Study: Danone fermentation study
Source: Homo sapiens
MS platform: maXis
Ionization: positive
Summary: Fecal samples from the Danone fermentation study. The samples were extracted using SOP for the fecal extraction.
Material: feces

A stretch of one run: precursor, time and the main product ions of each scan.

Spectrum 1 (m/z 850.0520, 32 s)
    808.000	10000
    850.046	2034
    808.998	1582
    675.977	963
    299.933	677
    810.000	654
    245.925	511
    227.933	487
    656.955	476
    541.867	428
    738.952	428
    563.968	416
    695.977	416
    630.895	404

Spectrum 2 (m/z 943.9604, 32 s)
    175.064	10000
    448.917	8330
    490.357	7853
    594.989	7376
    530.509	6904
    604.955	6904
    365.842	6665
    496.810	6665
    652.837	6665
    726.961	6665
    741.872	6665
    782.064	6665
    539.154	6427
    149.059	6188
    546.799	5949
    628.032	5711
    656.109	5711
    699.002	5711
    649.912	5472
    941.504	5472
    746.974	5234
    427.861	5000
    769.975	5000
    307.189	4759
    383.007	4759
    489.576	4759
    501.342	4759
    393.296	4523
    562.140	4523
    602.990	4523
    717.902	4523
    501.429	4284
    670.948	4284
    684.369	4284
    756.647	4284
    778.767	4284

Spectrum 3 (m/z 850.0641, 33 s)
    808.000	10000
    543.969	1124
    809.001	923
    675.984	781
    655.970	769
    245.938	722
    246.921	710
    319.936	627
    563.969	592
    451.948	580
    693.991	497
    695.981	497
    253.013	473
    395.214	414

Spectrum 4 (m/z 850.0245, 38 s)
    808.004	10000
    809.009	1638
    675.979	1065
    693.985	633
    655.965	603
    451.953	482
    765.934	412
    807.794	412

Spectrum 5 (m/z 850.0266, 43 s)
    808.000	10000
    808.999	2847
    675.981	1833
    676.973	583
    175.991	550
    501.001	486
    245.935	475
    592.988	453
    563.969	410

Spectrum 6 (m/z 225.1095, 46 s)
    225.110	10000
    153.035	1229
    182.977	1200
    97.968	1115
    114.979	1057
    153.054	972
    167.071	972
    213.049	972
    183.024	943
    177.043	857
    202.051	857
    97.994	743
    221.039	685
    195.964	657
    206.075	657
    99.043	629
    154.939	629
    155.066	629
    170.950	629
    207.065	629
    176.999	600
    186.090	600
    89.059	571
    166.163	571
    184.958	571
    149.093	543
    184.990	543
    203.027	514
    141.957	486
    159.970	457
    163.148	457
    178.978	457

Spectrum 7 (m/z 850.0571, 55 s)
    807.997	10000
    850.054	3848
    809.008	1865
    675.975	1718
    563.962	881
    386.141	764
    523.949	734
    431.952	646
    543.972	646
    695.974	646
    696.989	646
    807.838	632
    297.935	602
    411.946	587
    627.960	587
    307.078	573
    325.677	573
    549.623	558
    655.970	558
    808.930	543
    183.955	529
    319.903	529
    320.913	529
    431.932	529
    139.175	514
    248.920	514
    432.933	514
    693.992	499
    340.915	485
    266.929	470
    324.932	470
    583.961	470
    228.911	455
    484.719	455
    492.927	441
    173.080	426

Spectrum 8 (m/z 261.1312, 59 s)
    261.129	10000
    143.107	1144
    180.091	1102
    171.085	853
    245.069	529
    243.034	443
    125.095	421
    235.085	378
    167.996	367
    81.072	345
    235.026	324
    245.137	313
    172.121	302
    212.045	302
    221.056	302
    172.084	281
    173.999	270
    214.923	270
    143.985	259
    189.028	259
    206.908	259
    225.148	248
    191.068	238
    223.046	238
    144.114	227
    207.055	227
    162.999	216
    189.009	216
    137.061	194
    188.992	194
    227.062	194
    244.036	194
    189.993	184
    244.130	184
    214.026	173

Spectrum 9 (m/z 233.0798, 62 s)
    233.079	10000
    105.036	677
    168.981	608
    211.016	584
    186.993	537
    205.014	537
    180.022	514
    209.068	514
    231.201	491
    209.032	374

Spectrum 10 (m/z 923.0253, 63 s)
    923.014	10000
    789.989	5628
    677.978	3945
    565.963	2012
    247.932	1807
    321.930	1113
    453.947	952
    245.939	878
    790.991	805
    319.936	744
    545.954	727
    433.942	669
    678.972	604
    250.912	595
    339.939	566
    657.965	544
    341.941	519
    229.922	483
    451.956	466
    411.943	455
    246.921	439
    655.974	415
    563.969	406
    675.975	394
    543.967	390
    299.923	359
    337.946	344
    454.940	337
    431.950	336
    248.919	330
    175.987	312
    256.968	307
    227.925	296

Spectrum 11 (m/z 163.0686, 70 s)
    105.033	10000
    125.052	2021
    150.036	1749
    152.043	1693
    151.056	1530
    95.087	1421
    135.066	1421
    106.044	1366
    123.944	1257
    139.973	1147
    149.048	1147

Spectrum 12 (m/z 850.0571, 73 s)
    808.003	10000
    809.002	1938
    339.943	1074
    807.919	948
    809.992	795
    431.937	725
    431.908	627
    675.982	614
    769.793	558
    564.944	488
    254.968	460
    348.888	446
    583.976	446
    605.895	446
    236.915	432
    308.881	418
    564.978	418
